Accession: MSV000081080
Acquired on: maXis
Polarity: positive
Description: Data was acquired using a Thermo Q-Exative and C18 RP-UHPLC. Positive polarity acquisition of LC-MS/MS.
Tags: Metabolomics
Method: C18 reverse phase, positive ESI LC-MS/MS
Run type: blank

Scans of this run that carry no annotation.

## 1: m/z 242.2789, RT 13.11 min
mz_array = [242.2785, 142.1552, 186.2179, 198.2138, 47.0373, 143.1586, 187.2293, 141.8602, 131.0480, 100.1106, 113.9663, 152.9854, 133.9702, 186.1447, 130.1597, 226.2076, 192.8669, 184.1988, 122.0570, 98.9629, 227.2733, 228.8824];
intensity_array = [1000, 541, 303, 152, 103, 98, 98, 96, 86, 80, 80, 77, 75, 75, 72, 67, 63, 60, 54, 52, 51, 47];

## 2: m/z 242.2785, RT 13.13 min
mz_array = [142.1556, 242.2778, 186.2177, 100.1100, 148.9554, 143.1637, 117.0451, 184.2020, 185.2094, 114.9508, 130.1556, 139.1833, 175.8571, 111.9655, 142.9540, 125.0912, 196.9704, 132.0764, 174.9935, 199.2277, 217.1220, 170.0483, 183.0980, 198.2223, 229.8913, 134.9615, 146.9701, 125.0646];
intensity_array = [1000, 710, 346, 271, 160, 118, 108, 108, 101, 96, 89, 89, 87, 86, 83, 77, 77, 75, 75, 75, 75, 71, 65, 65, 65, 64, 64, 62];

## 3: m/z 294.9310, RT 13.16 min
mz_array = [115.9609, 117.9562, 133.9712, 158.9594, 229.9499, 231.9458, 116.9666, 211.9417, 247.9593, 135.9659, 114.9530, 243.8218, 90.9730, 157.9898, 227.0272, 137.0616, 119.9506, 213.1125, 213.9357, 125.9595, 136.0836, 143.9560, 196.1728, 236.8540, 173.0868, 130.0687, 134.9750, 185.9600];
intensity_array = [1000, 726, 284, 230, 191, 180, 165, 151, 125, 116, 105, 105, 103, 102, 100, 96, 91, 91, 90, 88, 87, 87, 87, 87, 85, 82, 80, 80];

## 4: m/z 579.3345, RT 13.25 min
mz_array = [579.3331, 327.2174, 373.2209, 533.3351, 343.2186, 344.2113, 158.9733, 184.8854, 193.0060, 345.1894, 249.0395, 273.0809, 275.9993, 359.1510, 132.9846, 576.3634, 577.3231, 266.9367, 443.1354, 241.0392, 391.1057, 495.1003, 200.8868, 231.0496, 293.1095, 398.0675, 176.9683, 244.9281];
intensity_array = [1000, 429, 201, 163, 153, 135, 127, 123, 123, 119, 117, 117, 115, 115, 111, 109, 109, 107, 105, 99, 99, 99, 95, 95, 95, 95, 93, 93];

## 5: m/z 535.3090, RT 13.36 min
mz_array = [535.3105, 255.0500, 162.9925, 477.2484, 533.3370, 158.9558, 90.9751, 263.0504, 425.1436, 371.2325, 323.1989, 487.4032, 195.0913, 253.0397, 426.7751, 301.1927, 509.2889, 105.0029, 260.0797, 441.8089, 135.0005, 272.0899, 209.8689, 327.2216, 345.2080, 163.9800, 361.3029, 532.3903];
intensity_array = [1000, 209, 157, 151, 146, 144, 142, 142, 142, 138, 136, 136, 132, 132, 130, 128, 125, 121, 121, 121, 117, 117, 113, 109, 109, 107, 107, 107];

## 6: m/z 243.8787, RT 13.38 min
mz_array = [242.2802, 142.1562, 186.2190, 184.2033, 100.1108, 187.2177, 128.0860, 143.1589, 124.0882, 204.0213, 185.2157, 202.8701, 133.0744, 48.9294, 144.1520, 242.2325, 193.8608, 126.9678, 130.1529, 230.8779, 212.8779, 192.8711, 134.0830, 128.1400, 147.0716, 100.8985, 204.8427, 238.8719];
intensity_array = [1000, 608, 451, 303, 249, 182, 133, 123, 111, 104, 101, 98, 96, 94, 89, 89, 86, 84, 84, 81, 79, 77, 76, 67, 64, 61, 57, 54];

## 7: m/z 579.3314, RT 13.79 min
mz_array = [579.3320, 90.9749, 327.2138, 133.9789, 421.1664, 145.8990, 287.1496, 392.1987, 216.0912, 229.0771, 372.0095, 119.0858, 375.2163, 279.1816, 205.0524, 343.2008, 140.0401, 231.0008, 201.0330, 278.9980, 453.1951, 356.1364, 411.1539, 328.2100, 507.1146, 174.9901, 418.2504, 445.0475];
intensity_array = [1000, 213, 202, 99, 97, 91, 88, 87, 82, 82, 81, 80, 80, 78, 74, 74, 72, 72, 71, 71, 70, 68, 68, 67, 67, 65, 65, 65];

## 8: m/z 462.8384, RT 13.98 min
mz_array = [158.9604, 190.8959, 90.9742, 147.0827, 254.0868, 210.1103, 184.8822, 146.0575, 461.2573, 257.0996, 350.2150, 87.8620, 236.0617, 199.0675, 327.0729, 156.9417, 247.0477, 321.2212, 146.9984, 346.1384, 118.9535, 233.0659, 156.0713, 206.0528, 300.1515, 51.9475, 389.2338, 419.1940];
intensity_array = [1000, 398, 196, 132, 130, 122, 121, 119, 119, 112, 112, 108, 106, 104, 104, 102, 102, 102, 99, 97, 95, 95, 93, 93, 93, 91, 88, 86];

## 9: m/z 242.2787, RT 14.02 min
mz_array = [242.2786, 142.1559, 186.2174, 100.1099, 184.2027, 128.1390, 143.1593, 130.1562, 185.2047, 187.2197, 129.1440];
intensity_array = [1000, 893, 418, 299, 271, 132, 124, 111, 77, 53, 43];
